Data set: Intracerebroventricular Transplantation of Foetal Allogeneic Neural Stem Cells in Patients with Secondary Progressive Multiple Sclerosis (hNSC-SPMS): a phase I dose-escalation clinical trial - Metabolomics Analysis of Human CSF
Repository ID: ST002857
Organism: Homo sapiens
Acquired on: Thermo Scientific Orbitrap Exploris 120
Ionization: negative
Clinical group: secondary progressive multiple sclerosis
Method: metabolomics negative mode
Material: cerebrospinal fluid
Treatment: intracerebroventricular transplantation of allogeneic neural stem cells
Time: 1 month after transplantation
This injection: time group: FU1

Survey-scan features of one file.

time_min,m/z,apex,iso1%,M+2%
2.31,367.2128,2.0e6,16,-
2.31,600.0602,1.9e6,-,-
2.32,409.0219,5.8e6,21,47
2.32,433.0664,4.0e6,26,18
2.32,373.0452,2.8e7,24,16
2.32,371.0659,1.8e6,21,-
2.33,499.0721,1.9e6,-,-
2.33,185.1547,1.6e6,-,-
2.34,365.2647,4.4e6,19,36
2.34,341.1740,2.5e6,-,-
2.35,433.0663,2.7e7,27,18
2.35,409.0219,1.1e7,25,48
2.35,419.0507,3.5e6,24,14
2.35,373.0451,3.3e7,21,16
2.36,743.1393,1.0e7,64,46
2.36,671.0999,2.4e6,63,40
2.36,779.1159,2.0e6,58,70
2.36,185.1547,2.8e6,10,-
2.37,233.1547,4.4e6,17,-
2.38,333.2284,2.7e6,-,-
2.38,409.2726,1.7e6,25,29
2.39,467.2866,6.5e6,-,-
2.39,447.0640,5.7e6,30,24
2.39,226.0616,2.6e6,-,-
2.39,165.0408,6.9e8,0,7
2.39,423.0738,1.3e8,27,49
2.39,166.0405,6.9e7,4,4
2.39,149.0096,4.9e7,4,7
2.39,166.0439,2.6e7,10,8
2.39,225.0620,2.5e7,6,7
2.39,427.0674,7.8e6,18,6
2.39,117.9287,5.0e6,-,-
2.39,150.0091,4.9e6,3,-
2.39,299.0264,4.2e6,7,12
2.39,387.0972,3.8e6,25,20
2.39,433.1028,2.2e6,23,10
2.40,407.2568,1.8e6,-,-
2.41,373.0451,3.9e7,24,17
2.41,499.0720,1.9e7,34,55
2.41,463.0954,6.6e6,33,21
